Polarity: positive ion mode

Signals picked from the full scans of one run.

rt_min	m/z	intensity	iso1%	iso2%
16.86	273.179	4.2e1	-	-
16.86	546.504	2.8e1	-	-
16.86	505.477	1.3e1	-	-
16.86	491.430	1.0e1	-	-
16.86	482.418	9.5e0	-	-
16.87	634.636	4.0e1	-	-
16.87	538.543	3.8e1	-	-
16.87	551.538	2.9e1	-	-
16.87	654.619	2.5e1	-	-
16.87	530.467	1.2e1	-	-
16.88	594.611	5.8e1	-	-
16.88	582.612	5.1e1	-	-
16.88	590.567	4.3e1	-	-
16.88	650.665	3.6e1	-	-
16.88	688.669	2.3e1	-	-
16.88	547.514	2.1e1	-	-
16.88	613.538	1.7e1	-	-
16.88	158.967	1.0e1	-	-
16.89	648.643	4.5e1	-	-
16.89	550.541	3.8e1	-	-
16.89	605.579	3.4e1	-	-
16.89	631.601	2.7e1	-	-
16.89	498.529	1.3e1	-	-
16.90	682.658	2.6e1	-	-
16.90	722.722	1.7e1	-	-
16.90	525.541	1.5e1	-	-
16.90	436.358	1.3e1	-	-
16.90	672.641	3.4e1	-	-
16.90	548.524	3.1e1	-	-
16.90	726.684	1.7e1	-	-
16.91	595.598	4.1e1	-	-
16.91	662.675	3.5e1	-	-
16.91	607.609	3.3e1	-	-
16.91	615.576	2.6e1	-	-
16.91	640.590	2.5e1	-	-
16.91	712.674	2.0e1	-	-
16.91	585.505	1.9e1	-	-
16.91	557.485	1.1e1	-	-
16.92	664.673	4.2e1	-	-
16.92	651.643	2.4e1	-	-
16.92	527.538	1.2e1	-	-
16.93	636.651	4.9e1	-	-
16.93	675.657	1.6e1	-	-
16.94	606.602	5.3e1	-	-
16.94	622.621	5.1e1	-	-
16.94	594.591	5.0e1	-	-
16.94	578.578	4.5e1	-	-
16.94	616.575	3.5e1	-	-
16.94	591.583	2.7e1	-	-
16.94	600.560	2.3e1	-	-
16.94	545.503	2.0e1	-	-
16.94	686.647	1.9e1	-	-
16.94	558.513	1.8e1	-	-
16.94	683.635	1.4e1	-	-
16.94	464.425	1.2e1	-	-
16.94	500.515	1.1e1	-	-
16.95	630.612	2.7e1	-	-
16.95	642.598	2.7e1	-	-
16.95	708.731	2.6e1	-	-
16.95	573.530	1.8e1	-	-
16.95	414.276	1.8e1	-	-
16.95	530.478	1.5e1	-	-
16.95	157.091	1.1e1	-	-
16.95	551.536	2.6e1	-	-
16.95	649.660	2.6e1	-	-
16.95	724.709	1.4e1	-	-
16.96	606.612	4.5e1	-	-
16.96	623.616	2.9e1	-	-
16.96	562.544	2.7e1	-	-
16.96	587.536	1.9e1	-	-
16.96	105.957	8.1e0	-	-
16.96	744.737	8.1e0	-	-
16.97	616.590	4.3e1	-	-
16.98	226.196	4.5e1	-	-
16.98	658.642	2.8e1	-	-
16.98	443.352	1.6e1	-	-
16.99	322.328	5.6e1	-	-
16.99	284.193	4.5e1	-	-
16.99	699.668	2.1e1	-	-
16.99	361.341	1.3e1	-	-
17.00	175.154	2.2e1	-	-
17.00	524.517	1.9e1	-	-
17.00	559.492	1.5e1	-	-
17.01	413.274	4.2e1	-	-
17.01	652.667	4.2e1	-	-
17.01	182.196	2.8e1	-	-
17.01	482.476	1.2e1	-	-
17.02	391.302	4.6e1	-	-
17.02	129.991	1.2e1	-	-
17.02	157.091	1.0e1	-	-
17.03	644.598	3.0e1	-	-
17.03	637.641	2.9e1	-	-
17.03	701.684	1.5e1	-	-
17.03	509.494	1.4e1	-	-
17.03	557.489	1.2e1	-	-
17.04	650.679	5.7e1	-	-
17.04	680.692	3.2e1	-	-
17.04	647.643	3.1e1	-	-
17.04	587.538	2.8e1	-	-
17.04	539.536	2.2e1	-	-
17.04	519.478	1.8e1	-	-
17.04	543.493	1.3e1	-	-
17.04	486.503	9.3e0	-	-
17.05	582.608	5.5e1	-	-
17.05	700.667	2.5e1	-	-
17.05	716.707	2.4e1	-	-
17.05	512.517	2.2e1	-	-
17.05	597.632	2.0e1	-	-
17.05	669.634	1.6e1	-	-
17.05	740.717	1.2e1	-	-
17.05	541.458	9.6e0	-	-
17.06	619.602	4.0e1	-	-
17.06	391.294	3.2e1	-	-
17.06	496.491	2.4e1	-	-
17.06	626.664	2.2e1	-	-
17.06	719.729	1.3e1	-	-
17.06	665.673	3.7e1	-	-
17.06	616.595	3.7e1	-	-
17.06	702.691	3.3e1	-	-
17.07	634.628	5.1e1	-	-
17.07	660.645	4.7e1	-	-
17.07	621.619	4.6e1	-	-
17.07	623.638	4.3e1	-	-
17.07	574.543	4.0e1	-	-
17.07	565.552	4.0e1	-	-
17.07	690.693	3.9e1	-	-
17.07	672.657	3.4e1	-	-
17.07	613.564	2.4e1	-	-
17.07	525.521	1.7e1	-	-
17.07	511.518	1.7e1	-	-
17.07	492.454	1.6e1	-	-
17.07	392.303	1.3e1	-	-
17.07	713.661	9.1e0	-	-
17.08	638.653	5.1e1	-	-
17.08	664.665	5.0e1	-	-
17.08	560.523	4.6e1	-	-
17.08	633.621	4.4e1	-	-
17.08	630.599	4.3e1	-	-
17.08	640.616	3.1e1	-	-
17.08	521.490	2.3e1	-	-
17.08	725.703	1.5e1	-	-
17.08	102.092	1.4e1	-	-
17.08	331.222	1.3e1	-	-
17.09	618.611	5.8e1	-	-
17.09	622.641	5.6e1	-	-
17.09	674.662	4.7e1	-	-
17.09	659.634	3.3e1	-	-
17.09	563.533	3.2e1	-	-
17.09	579.578	3.0e1	-	-
17.09	533.485	2.8e1	-	-
17.09	572.535	2.5e1	-	-
17.09	535.499	2.3e1	-	-
17.09	723.649	1.6e1	-	-
17.09	706.507	1.5e1	-	-
17.10	581.597	4.2e1	-	-
17.10	524.526	3.6e1	-	-
17.10	443.350	3.4e1	-	-
17.10	535.507	2.1e1	-	-
17.10	365.898	1.1e1	-	-
17.11	680.496	3.8e1	-	-
17.11	645.618	3.4e1	-	-
17.11	681.508	3.3e1	-	-
17.11	684.222	2.8e1	-	-
17.11	657.608	2.6e1	-	-
17.11	691.682	1.9e1	-	-
17.11	753.557	1.6e1	-	-
17.11	747.545	4.9e1	-	-
17.11	607.610	4.3e1	-	-
17.11	496.470	2.6e1	-	-
17.11	553.549	2.3e1	-	-
17.11	767.722	1.2e1	-	-
17.12	146.988	4.5e1	-	-
17.12	628.600	3.2e1	-	-
17.12	700.682	2.6e1	-	-
17.12	484.490	2.0e1	-	-
17.12	559.503	1.8e1	-	-
17.12	111.022	1.4e1	-	-
17.12	707.513	1.4e1	-	-
17.13	663.668	3.6e1	-	-
17.13	575.536	3.1e1	-	-
17.13	686.220	2.0e1	-	-
17.13	393.317	1.3e1	-	-
17.13	385.296	1.2e1	-	-
17.14	576.552	4.7e1	-	-
17.14	534.506	3.7e1	-	-
17.14	642.594	3.3e1	-	-
17.14	553.565	3.1e1	-	-
17.14	643.607	3.1e1	-	-
17.14	718.723	2.9e1	-	-
17.14	506.481	2.0e1	-	-
17.14	763.770	1.6e1	-	-
17.15	662.672	5.2e1	-	-
17.15	644.618	4.8e1	-	-
17.15	536.529	4.4e1	-	-
17.15	588.555	4.1e1	-	-
17.15	665.699	2.7e1	-	-
17.15	217.115	2.3e1	-	-
17.15	103.959	2.2e1	-	-
17.15	697.650	2.2e1	-	-
17.16	591.580	4.6e1	-	-
